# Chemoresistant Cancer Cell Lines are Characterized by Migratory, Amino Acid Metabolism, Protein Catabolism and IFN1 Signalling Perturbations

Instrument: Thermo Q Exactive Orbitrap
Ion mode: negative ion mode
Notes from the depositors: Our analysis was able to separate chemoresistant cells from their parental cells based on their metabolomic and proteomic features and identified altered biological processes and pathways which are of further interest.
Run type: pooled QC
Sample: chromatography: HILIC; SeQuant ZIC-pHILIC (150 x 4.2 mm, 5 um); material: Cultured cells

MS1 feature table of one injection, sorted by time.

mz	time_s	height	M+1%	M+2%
568.7269	884	4.7e5	-	-
411.8206	884	4.7e5	-	-
462.7626	885	1.5e6	-	-
460.7662	885	1.2e6	-	-
333.9507	885	8.3e5	-	-
335.9492	885	6.8e5	-	-
355.9343	885	6.0e5	-	-
277.9905	885	5.7e5	-	-
632.7013	885	5.0e5	-	-
387.8162	885	4.0e5	-	-
680.7096	885	4.0e5	-	-
614.7346	886	4.5e5	-	-
146.0535	886	4.0e5	-	-
413.8925	886	3.9e5	-	-
440.7976	886	3.8e5	-	-
424.7667	887	1.2e6	-	-
588.6902	887	6.4e5	-	-
476.7126	887	5.7e5	-	-
570.7236	887	5.3e5	-	-
415.8893	887	5.0e5	-	-
554.7592	887	4.2e5	-	-
365.2461	887	3.9e5	-	-
526.7370	888	1.4e6	-	-
96.9719	888	8.7e5	-	-
176.9277	888	5.3e5	-	-
464.7606	889	1.0e6	-	-
580.6769	889	6.9e5	-	-
584.6961	889	6.2e5	-	-
372.7676	889	5.4e5	-	-
480.7283	890	2.0e6	-	-
275.9935	890	8.1e5	-	-
516.7060	890	5.6e5	-	-
392.7929	890	4.6e5	-	-
368.7481	890	4.1e5	-	-
96.9579	890	4.0e5	-	-
524.7171	890	3.9e5	-	-
96.9769	890	3.8e5	-	-
484.7227	890	3.7e5	-	-
638.6349	890	3.7e5	-	-
195.8106	891	3.3e6	-	-
162.8388	891	3.2e6	-	-
199.8047	891	2.5e6	-	-
265.0826	891	6.2e5	-	-
534.6695	891	6.2e5	-	-
636.6376	891	5.0e5	-	-
484.6664	891	4.8e5	-	-
430.7256	891	4.6e5	-	-
389.7838	891	4.1e5	-	-
518.7248	892	6.4e5	-	-
644.6531	892	5.8e5	-	-
542.6243	892	5.1e5	-	-
482.6687	892	4.5e5	-	-
535.8061	892	4.2e5	-	-
608.5964	892	4.2e5	-	-
544.6214	892	4.2e5	-	-
488.6854	892	4.1e5	-	-
352.7827	892	4.0e5	-	-
261.1372	893	1.0e6	-	-
596.6461	893	8.5e5	-	-
470.7190	893	6.0e5	-	-
656.6019	893	5.5e5	-	-
590.6301	893	4.5e5	-	-
96.9623	893	3.8e5	-	-
132.9149	893	3.7e5	-	-
562.5876	893	3.7e5	-	-
332.9465	894	1.0e6	-	-
97.9729	894	8.2e5	-	-
384.7176	894	7.5e5	-	-
215.0045	894	7.0e5	-	-
502.6318	894	5.9e5	-	-
169.8336	894	5.5e5	-	-
388.7123	894	4.4e5	-	-
446.6700	894	4.1e5	-	-
386.7147	894	8.1e5	-	-
150.0227	894	6.2e5	-	-
186.9750	894	5.1e5	-	-
542.6814	894	5.0e5	-	-
560.5908	895	6.2e5	-	-
600.7737	895	5.9e5	-	-
444.6731	895	5.4e5	-	-
376.7617	895	5.3e5	-	-
600.6401	895	4.6e5	-	-
426.7073	895	4.3e5	-	-
540.8200	895	4.2e5	-	-
217.0079	895	4.1e5	-	-
436.7174	895	4.1e5	-	-
424.7106	895	4.1e5	-	-
206.9398	895	4.0e5	-	-
436.8501	896	1.6e6	-	-
330.9663	896	1.1e6	-	-
239.0114	896	7.8e5	-	-
388.9252	896	7.4e5	-	-
624.7411	896	6.0e5	-	-
255.9781	896	5.1e5	-	-
482.8604	896	5.1e5	-	-
504.6291	896	5.0e5	-	-
395.0956	896	5.0e5	-	-
253.9808	897	1.3e6	-	-
330.9491	897	1.1e6	-	-
542.8149	897	1.0e6	-	-
